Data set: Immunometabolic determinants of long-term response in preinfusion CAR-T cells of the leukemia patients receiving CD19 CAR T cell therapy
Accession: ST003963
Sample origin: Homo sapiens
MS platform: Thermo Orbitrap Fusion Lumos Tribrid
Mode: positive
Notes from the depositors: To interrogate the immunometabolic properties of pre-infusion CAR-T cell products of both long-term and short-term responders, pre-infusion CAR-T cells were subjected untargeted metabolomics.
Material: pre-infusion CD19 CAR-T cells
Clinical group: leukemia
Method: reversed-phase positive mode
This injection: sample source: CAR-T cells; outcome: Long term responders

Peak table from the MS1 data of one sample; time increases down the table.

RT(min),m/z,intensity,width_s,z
5.25,857.871,4.3e5,5,-
5.25,769.516,3.5e5,2,-
5.25,857.971,3.3e5,5,-
5.25,769.425,3.3e5,4,-
5.25,845.966,3.3e5,5,-
5.25,659.595,3.1e5,5,-
5.25,1428.109,3.0e5,4,3
5.25,1224.954,2.9e5,3,-
5.25,780.158,2.4e5,5,-
5.25,846.165,2.0e5,3,-
5.25,1427.940,1.7e5,3,3
5.25,578.339,1.7e5,3,-
5.26,952.299,8.0e5,4,3
5.26,769.060,5.5e5,4,-
5.26,714.393,5.0e5,4,-
5.26,659.826,4.9e5,4,-
5.26,659.980,3.8e5,4,-
5.26,952.187,3.4e5,4,1
5.26,939.850,3.3e5,3,-
5.26,704.973,2.8e5,4,3
5.26,783.249,2.4e5,4,-
5.26,845.866,2.4e5,4,-
5.26,718.228,2.0e5,6,-
5.26,779.154,1.9e5,4,-
5.26,861.473,1.8e5,2,-
5.26,769.608,1.7e5,4,-
5.27,608.386,5.6e5,3,1
5.27,939.739,1.9e5,4,-
5.29,169.086,8.6e5,5,-
5.29,232.191,6.5e5,3,-
5.30,991.374,4.4e5,3,-
5.30,1132.784,2.4e5,4,-
5.30,933.178,2.0e5,7,-
5.30,1219.612,1.8e5,6,-
5.30,932.999,3.5e5,4,-
5.30,991.437,3.2e5,3,-
5.30,1057.265,3.2e5,4,-
5.30,1132.854,2.9e5,3,-
5.30,1132.710,2.4e5,3,-
5.30,1132.640,2.4e5,3,-
